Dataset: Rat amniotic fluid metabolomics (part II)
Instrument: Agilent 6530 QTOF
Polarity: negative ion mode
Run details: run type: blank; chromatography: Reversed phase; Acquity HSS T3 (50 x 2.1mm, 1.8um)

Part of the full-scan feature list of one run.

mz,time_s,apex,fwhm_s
389.270,1341,9.0e3,10
507.367,1341,7.6e3,6
464.346,1341,7.3e3,12
455.363,1341,3.7e3,6
984.689,1341,2.7e3,8
431.310,1341,2.1e3,5
423.311,1341,1.9e3,7
337.243,1341,1.7e3,4
986.703,1341,2.8e3,8
910.618,1341,1.5e3,9
638.278,1342,9.0e3,7
409.297,1342,7.4e3,6
636.338,1342,1.9e3,4
134.864,1342,1.7e3,8
714.276,1342,1.6e3,4
437.326,1342,6.7e3,8
528.310,1342,5.3e3,4
527.391,1342,4.3e3,5
528.388,1342,2.1e3,4
377.444,1342,1.4e3,8
421.202,1343,8.0e3,3
506.329,1343,6.9e3,4
696.305,1343,6.8e3,5
353.269,1343,6.0e3,8
275.201,1343,4.1e3,2
377.446,1343,1.7e3,6
702.321,1344,3.8e3,7
485.368,1344,3.4e3,5
764.291,1344,2.8e3,5
453.338,1344,2.5e3,4
301.222,1344,1.9e3,4
312.250,1344,1.9e3,3
423.307,1344,1.7e3,4
447.312,1344,8.0e3,4
624.307,1344,3.6e3,8
626.292,1344,2.5e3,6
832.518,1344,2.5e3,7
415.277,1344,1.9e3,10
818.586,1344,1.9e3,3
493.356,1344,1.6e3,7
592.360,1345,2.7e3,3
912.633,1345,2.6e3,4
603.500,1345,2.2e3,3
315.197,1345,1.7e3,6
339.216,1345,7.7e3,3
356.130,1345,7.5e3,4
559.324,1345,6.0e3,7
354.150,1345,5.5e3,4
792.577,1345,5.1e3,3
375.133,1345,4.6e3,4
988.711,1345,2.2e3,5
521.402,1345,1.6e3,2
573.491,1346,9.2e3,4
559.474,1346,8.1e3,5
739.540,1346,6.2e3,3
400.159,1346,3.8e3,3
816.539,1346,3.0e3,3
414.136,1346,2.5e3,4
346.101,1346,1.0e4,3
357.157,1346,7.4e3,4
582.358,1346,6.7e3,3
706.540,1346,4.7e3,2
363.177,1346,4.0e3,3
348.100,1346,3.9e3,3
285.163,1346,3.6e3,3
344.280,1346,3.1e3,3
342.151,1346,3.0e3,3
347.112,1346,2.6e3,2
579.393,1346,2.3e3,3
334.252,1346,2.2e3,3
323.191,1346,1.9e3,3
597.328,1346,1.8e3,3
337.209,1346,1.8e3,2
625.321,1346,1.7e3,5
789.554,1346,1.7e3,2
363.246,1346,1.6e3,6
514.309,1347,7.7e3,3
957.634,1347,3.5e3,4
636.379,1347,3.5e3,3
607.349,1347,3.4e3,4
516.307,1347,2.9e3,3
187.098,1347,2.7e3,2
958.651,1347,2.3e3,5
962.692,1347,1.9e3,4
365.105,1347,1.9e3,4
528.310,1347,7.1e3,3
449.326,1347,6.3e3,10
736.548,1347,3.0e3,4
530.313,1347,2.3e3,4
403.284,1347,1.8e3,15
399.275,1348,7.5e3,3
622.333,1348,6.4e3,3
626.280,1348,4.0e3,3
553.401,1348,2.6e3,5
341.269,1348,2.4e3,4
215.164,1348,2.3e3,3
450.326,1348,1.9e3,11
546.316,1348,5.4e3,3
519.370,1348,2.4e3,3
900.630,1348,2.2e3,3
365.267,1348,2.0e3,2
945.654,1348,1.7e3,5
820.519,1348,1.5e3,3
786.562,1349,6.2e3,2
810.563,1349,5.3e3,2
640.292,1349,4.1e3,6
633.489,1349,3.9e3,3
359.175,1349,3.2e3,3
822.564,1349,2.4e3,3
647.503,1349,2.1e3,3
437.191,1349,1.4e3,3
337.192,1349,1.0e4,2
662.364,1349,5.9e3,3
601.422,1349,5.1e3,3
663.379,1349,3.9e3,3
413.259,1349,3.8e3,4
420.118,1349,3.2e3,3
117.929,1349,3.2e3,15
798.562,1349,2.8e3,4
402.145,1349,2.7e3,2
639.382,1350,9.5e3,3
577.423,1350,9.1e3,2
134.894,1350,6.8e3,12
398.115,1350,5.8e3,3
323.222,1350,5.0e3,2
315.193,1350,4.5e3,4
782.568,1350,4.2e3,3
889.585,1350,3.9e3,3
397.127,1350,3.9e3,3
682.391,1350,3.0e3,4
422.137,1350,3.0e3,3
392.167,1350,2.7e3,4
872.622,1350,2.7e3,3
913.589,1350,2.4e3,2
598.288,1350,2.4e3,4
871.612,1350,1.9e3,4
655.373,1350,1.8e3,3
706.407,1350,1.8e3,3
915.595,1350,1.7e3,3
848.581,1350,1.6e3,3
373.202,1350,1.5e3,3
772.547,1350,1.5e3,3
758.571,1350,1.1e4,3
609.489,1350,1.1e4,4
407.172,1350,7.5e3,4
335.176,1350,4.8e3,4
657.368,1350,4.4e3,4
128.949,1350,4.4e3,14
406.145,1350,4.4e3,5
612.299,1350,4.1e3,3
531.367,1350,3.5e3,4
824.578,1350,3.4e3,3
450.170,1350,3.4e3,4
707.390,1350,3.0e3,3
660.359,1350,2.5e3,3
645.409,1350,2.5e3,4
826.563,1350,2.4e3,2
464.156,1350,2.0e3,4
417.126,1350,1.8e3,2
647.337,1350,1.6e3,3
440.342,1350,1.5e3,6
513.362,1350,1.5e3,7
557.359,1350,1.5e3,2
649.336,1350,1.5e3,3
438.322,1351,9.9e3,4
623.505,1351,7.4e3,4
411.311,1351,5.9e3,4
594.350,1351,5.2e3,4
582.334,1351,5.0e3,3
425.148,1351,4.1e3,7
459.309,1351,3.7e3,5
475.168,1351,3.1e3,3
504.312,1351,2.7e3,2
415.120,1351,2.6e3,4
453.354,1351,2.5e3,4
427.152,1351,1.8e3,3
998.731,1351,1.8e3,2
405.090,1351,1.7e3,4
373.273,1351,1.6e3,3
407.086,1351,1.5e3,4
487.343,1351,6.2e3,10
664.418,1351,5.4e3,2
265.217,1351,4.1e3,3
132.942,1351,4.1e3,13
355.288,1351,3.0e3,6
407.282,1351,1.7e3,3
171.102,1352,4.2e3,2
368.250,1352,3.0e3,5
118.927,1352,1.5e3,20
550.353,1352,8.5e3,3
801.583,1352,2.0e3,3
990.725,1352,1.7e3,6
621.416,1352,1.5e3,4
297.243,1353,6.0e3,6
986.694,1353,2.9e3,4
641.298,1353,2.5e3,3
571.360,1353,2.5e3,5
985.672,1353,2.4e3,4
914.646,1353,2.3e3,2
834.534,1353,2.3e3,4
